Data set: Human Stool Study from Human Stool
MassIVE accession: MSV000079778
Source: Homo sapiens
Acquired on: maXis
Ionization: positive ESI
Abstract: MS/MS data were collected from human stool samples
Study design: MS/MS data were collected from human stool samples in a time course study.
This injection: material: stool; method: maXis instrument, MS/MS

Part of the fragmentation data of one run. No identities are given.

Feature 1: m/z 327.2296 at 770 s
peaks <- data.frame(mzs = c(83.9609, 95.0874, 118.9742, 121.0669, 135.1221, 159.0151, 162.0397, 171.0115, 188.1504, 202.9068, 210.8853, 212.9234, 215.8885, 216.8951, 220.8638, 222.8567, 229.2110, 230.8591, 234.8956, 236.8941, 243.8909, 261.9004, 263.0387, 263.8808, 282.2762, 302.0681, 325.2107, 327.2291),
  intensities = c(10, 13, 8, 8, 9, 8, 8, 9, 10, 9, 14, 10, 14, 9, 12, 9, 10, 15, 12, 8, 18, 8, 8, 8, 8, 8, 13, 100))

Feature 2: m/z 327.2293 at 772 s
peaks <- data.frame(mzs = c(69.0032, 121.0297, 124.0856, 131.0907, 133.1102, 137.0257, 139.1161, 165.1286, 184.9909, 186.9836, 189.0102, 194.8647, 199.0014, 210.8894, 211.8893, 216.8834, 217.8834, 228.8953, 230.8644, 230.8939, 233.8958, 235.8930, 243.8833, 263.0582, 271.1959, 284.3337, 325.2115, 327.2278),
  intensities = c(8, 7, 8, 7, 7, 8, 7, 8, 8, 8, 7, 7, 8, 16, 9, 7, 16, 10, 7, 7, 13, 9, 9, 7, 7, 8, 16, 100))

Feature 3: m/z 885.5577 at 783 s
peaks <- data.frame(mzs = c(141.0758, 145.1012, 165.0876, 193.0292, 235.9739, 238.0395, 274.2485, 302.1957, 314.2663, 337.1830, 547.2325, 547.9973, 548.2325, 549.2776, 552.4968, 578.3879, 579.2692, 580.2712, 602.5289, 603.4548, 606.2451, 606.9365, 607.2527, 608.2563, 609.2672, 720.7804, 857.5576, 858.5572),
  intensities = c(6, 5, 6, 5, 6, 6, 6, 5, 6, 7, 21, 8, 9, 7, 6, 6, 8, 6, 6, 6, 13, 6, 100, 25, 6, 6, 15, 10))

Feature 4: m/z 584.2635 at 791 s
peaks <- data.frame(mzs = c(227.1171, 271.1046, 271.1419, 286.1300, 287.1364, 288.1446, 299.1394, 300.1420, 301.1548, 584.2629),
  intensities = c(3, 3, 3, 19, 4, 5, 100, 20, 15, 5))

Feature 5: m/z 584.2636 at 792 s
peaks <- data.frame(mzs = c(227.1147, 269.1046, 286.1301, 287.1357, 288.1449, 297.1231, 299.1395, 300.1430, 301.1543, 584.2581),
  intensities = c(6, 6, 26, 6, 8, 9, 100, 22, 14, 6))

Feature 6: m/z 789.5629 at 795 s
peaks <- data.frame(mzs = c(115.0843, 146.9893, 147.9984, 171.1387, 184.0718, 216.1549, 233.1215, 238.8898, 249.1295, 283.2740, 298.2315, 307.1467, 356.1525, 357.2769, 358.2910, 397.2699, 415.2826, 416.2852, 459.3488, 566.9290, 574.7889, 632.8032, 648.7686, 766.3321, 769.6151, 783.3182, 786.5892, 789.5628),
  intensities = c(3, 3, 3, 3, 8, 3, 3, 3, 3, 3, 3, 3, 3, 3, 4, 5, 8, 3, 4, 3, 3, 3, 3, 3, 3, 3, 3, 100))

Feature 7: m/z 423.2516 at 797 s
peaks <- data.frame(mzs = c(116.9810, 142.9971, 145.0118, 153.0180, 158.9961, 160.9889, 167.0342, 169.0137, 170.9947, 173.0103, 174.9923, 176.9885, 177.0029, 181.0521, 184.9833, 185.0115, 186.9800, 187.0035, 187.0205, 189.0038, 190.9983, 199.0229, 213.0414, 221.0788, 229.0752, 341.2029, 359.2131, 377.2152),
  intensities = c(41, 42, 28, 46, 58, 44, 45, 39, 78, 87, 91, 43, 34, 60, 89, 40, 28, 32, 37, 100, 37, 51, 35, 27, 28, 55, 56, 30))

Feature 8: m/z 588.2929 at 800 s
peaks <- data.frame(mzs = c(273.1233, 273.1559, 286.1311, 288.1464, 289.1500, 299.1379, 300.1424, 301.1548, 302.1574, 303.1579, 586.2736, 588.2924),
  intensities = c(6, 5, 8, 33, 8, 33, 10, 100, 23, 3, 4, 3))

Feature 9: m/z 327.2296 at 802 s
peaks <- data.frame(mzs = c(45.9105, 115.9647, 118.9222, 139.1092, 149.0426, 160.0093, 163.1297, 186.8734, 196.8650, 202.1290, 205.8851, 210.1885, 210.8959, 215.8900, 220.8666, 233.9027, 234.8641, 243.8830, 245.8917, 257.2743, 271.1601, 280.9254, 281.8990, 284.2909, 285.2711, 301.1396, 325.2154, 327.2287),
  intensities = c(6, 8, 7, 8, 7, 7, 6, 6, 6, 6, 9, 6, 7, 9, 9, 18, 7, 7, 6, 6, 6, 6, 6, 9, 11, 6, 7, 100))

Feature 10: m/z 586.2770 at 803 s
peaks <- data.frame(mzs = c(273.1259, 273.1574, 285.1246, 286.1314, 287.1364, 288.1456, 289.1477, 290.1543, 297.1175, 299.1400, 300.1423, 301.1547, 302.1581, 584.2455),
  intensities = c(7, 4, 5, 17, 3, 21, 7, 4, 3, 54, 19, 100, 12, 3))

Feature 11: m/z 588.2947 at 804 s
peaks <- data.frame(mzs = c(213.1034, 257.1660, 273.1204, 286.1277, 287.1379, 288.1472, 299.1394, 300.1389, 301.1550, 302.1574, 303.1609, 585.2808, 585.4952, 586.2673),
  intensities = c(5, 4, 5, 3, 4, 18, 36, 10, 100, 12, 4, 3, 3, 7))

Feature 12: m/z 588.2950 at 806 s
peaks <- data.frame(mzs = c(146.1064, 165.1619, 169.0987, 176.9896, 193.1955, 204.1036, 210.8346, 273.1248, 274.1602, 286.1328, 288.1459, 289.0864, 289.1509, 295.3282, 299.1385, 299.1906, 300.1414, 300.3400, 301.1544, 301.2123, 302.1574, 303.1591, 413.3427, 437.3097, 479.0165, 515.2505, 543.4059, 586.2750),
  intensities = c(4, 4, 4, 5, 4, 4, 4, 4, 5, 8, 30, 4, 8, 4, 35, 4, 11, 4, 100, 7, 41, 8, 4, 4, 4, 5, 4, 6))

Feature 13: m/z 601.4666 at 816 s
peaks <- data.frame(mzs = c(133.0895, 145.0988, 148.1193, 158.1064, 161.0871, 165.1336, 180.1022, 204.9248, 239.0066, 242.9377, 265.1414, 269.9598, 276.7627, 276.9115, 280.2657, 288.9406, 313.2206, 326.1245, 327.2386, 339.9738, 385.2329, 457.2893, 461.1741, 463.2810, 471.2514, 525.1697, 538.4907, 601.4608),
  intensities = c(11, 11, 14, 9, 8, 9, 10, 13, 10, 8, 11, 8, 11, 10, 8, 9, 9, 8, 9, 9, 9, 8, 9, 8, 9, 9, 9, 100))

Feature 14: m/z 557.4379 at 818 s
peaks <- data.frame(mzs = c(109.1060, 137.0210, 145.0989, 173.0894, 181.1281, 222.8339, 231.1863, 250.0812, 253.1143, 259.0946, 277.2105, 314.2206, 316.1262, 321.1576, 324.2534, 327.2275, 364.1725, 371.3465, 385.1393, 402.0642, 418.2303, 470.3329, 470.3803, 500.1569, 511.2828, 535.0184, 555.3950, 557.4394),
  intensities = c(6, 6, 5, 6, 6, 5, 5, 4, 5, 5, 5, 5, 5, 5, 5, 6, 5, 5, 4, 5, 6, 4, 7, 5, 4, 5, 7, 100))

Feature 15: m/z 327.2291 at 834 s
peaks <- data.frame(mzs = c(103.0510, 128.9669, 135.1360, 153.1252, 159.1104, 179.0582, 183.1240, 192.8707, 198.9986, 203.8900, 213.8846, 215.8902, 216.8906, 216.9361, 220.1420, 220.8681, 222.8675, 223.1605, 230.8620, 233.1976, 233.8962, 234.8671, 235.8898, 237.9018, 256.3027, 284.2957, 325.2094, 327.2296),
  intensities = c(7, 7, 7, 6, 7, 6, 8, 21, 6, 8, 7, 11, 9, 7, 7, 6, 8, 8, 7, 7, 11, 6, 8, 7, 7, 8, 8, 100))

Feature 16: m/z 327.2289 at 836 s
peaks <- data.frame(mzs = c(95.9635, 98.9875, 100.0782, 109.0998, 115.9650, 116.9728, 117.9551, 130.1228, 156.0238, 192.8746, 202.8698, 204.8935, 210.8800, 212.8797, 228.8955, 228.9340, 233.8998, 238.8804, 245.8798, 251.0817, 256.2674, 261.8990, 263.1706, 270.2701, 281.8953, 285.1486, 325.2152, 327.2263),
  intensities = c(12, 12, 12, 12, 12, 23, 10, 22, 11, 13, 11, 10, 20, 25, 12, 11, 20, 25, 11, 15, 12, 17, 12, 13, 11, 11, 15, 100))

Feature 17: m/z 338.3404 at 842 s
peaks <- data.frame(mzs = c(97.1021, 107.0890, 123.0035, 123.0807, 128.1015, 136.0803, 136.1174, 142.1214, 157.9141, 177.0571, 186.1896, 187.0207, 194.0469, 199.1487, 211.0681, 225.2170, 230.1448, 237.1848, 243.0927, 246.2672, 255.1360, 257.1816, 284.2900, 290.2668, 291.2293, 292.3124, 322.3235, 338.3393),
  intensities = c(10, 10, 10, 14, 9, 9, 10, 10, 13, 12, 8, 10, 10, 9, 8, 12, 10, 10, 9, 10, 8, 9, 15, 13, 12, 11, 10, 100))

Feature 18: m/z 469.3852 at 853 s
peaks <- data.frame(mzs = c(113.0106, 123.0786, 124.0752, 154.0983, 155.0101, 169.1167, 171.0298, 173.1000, 186.1409, 193.1261, 201.1383, 211.0019, 237.0625, 239.0652, 274.9175, 289.1572, 301.1879, 301.2638, 315.1200, 323.2773, 327.1918, 357.1402, 394.1720, 466.5235, 467.3591, 467.4065, 467.5457, 469.3886),
  intensities = c(11, 10, 9, 9, 11, 12, 9, 9, 10, 12, 10, 10, 16, 10, 9, 10, 11, 11, 9, 9, 10, 10, 9, 16, 15, 11, 22, 100))

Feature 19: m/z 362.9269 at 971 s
peaks <- data.frame(mzs = c(90.9810, 109.0999, 118.1216, 147.1052, 156.9834, 158.9648, 163.0865, 172.0895, 175.1144, 182.8998, 184.8902, 184.9334, 189.0923, 214.0679, 215.1453, 226.9512, 226.9837, 229.1540, 272.2315, 275.2440, 278.0542, 291.2432, 301.2122, 301.2915, 360.3594, 361.1548, 361.2039, 361.3222),
  intensities = c(10, 9, 9, 11, 10, 100, 8, 9, 9, 15, 9, 11, 8, 10, 9, 53, 12, 13, 14, 10, 13, 12, 10, 15, 10, 10, 8, 10))

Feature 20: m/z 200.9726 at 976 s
peaks <- data.frame(mzs = c(92.9693, 96.9398, 97.9465, 98.9484, 100.1163, 101.9785, 114.9477, 115.9501, 115.9884, 124.9470, 127.9751, 128.0612, 128.1449, 129.1440, 131.9572, 134.0708, 134.9561, 137.9657, 138.9677, 141.9370, 142.9433, 155.1638, 155.9699, 156.9866, 157.0663, 159.9452, 162.1023, 177.9855),
  intensities = c(13, 100, 10, 11, 11, 15, 33, 14, 10, 10, 17, 10, 9, 20, 10, 11, 11, 23, 21, 32, 13, 10, 24, 10, 10, 15, 12, 9))

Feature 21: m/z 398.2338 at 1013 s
peaks <- data.frame(mzs = c(115.9585, 116.9706, 127.9911, 144.9983, 150.9828, 159.9805, 190.8674, 204.9846, 210.8775, 218.8686, 219.8684, 220.8620, 222.8985, 228.8869, 230.1055, 231.1168, 238.8737, 248.8348, 256.8818, 282.8473, 306.3461, 334.1658, 337.1856, 338.3375, 357.0235, 372.9915, 373.9634, 393.9613),
  intensities = c(36, 17, 17, 17, 17, 18, 16, 16, 24, 23, 23, 100, 16, 18, 16, 17, 73, 17, 41, 18, 19, 20, 31, 16, 17, 18, 20, 26))

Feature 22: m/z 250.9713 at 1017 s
peaks <- data.frame(mzs = c(52.9201, 88.9767, 97.9925, 113.9606, 115.9610, 116.9661, 117.9595, 125.9820, 129.8894, 130.9291, 132.9588, 133.9702, 134.9581, 134.9765, 141.0004, 145.9285, 151.9827, 163.0279, 168.9258, 169.9111, 174.9406, 183.9398, 189.8648, 191.0652, 201.8689, 210.0240, 219.9001, 223.8736),
  intensities = c(8, 9, 7, 8, 100, 7, 9, 8, 7, 8, 8, 29, 9, 14, 8, 7, 10, 10, 7, 7, 8, 9, 8, 7, 10, 8, 7, 7))

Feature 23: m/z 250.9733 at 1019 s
peaks <- data.frame(mzs = c(91.0568, 99.9869, 107.0891, 113.9650, 115.9609, 116.9620, 117.9582, 131.0520, 133.9708, 140.8660, 143.9877, 152.9530, 160.9914, 167.9158, 167.9787, 168.1178, 168.9214, 183.8752, 184.9333, 185.9260, 185.9592, 208.9080, 210.9095, 224.8831, 226.9310, 228.9133, 230.8360, 232.9033),
  intensities = c(10, 14, 11, 19, 100, 15, 17, 11, 42, 10, 11, 12, 10, 17, 11, 13, 24, 10, 12, 13, 12, 11, 11, 12, 11, 10, 12, 11))
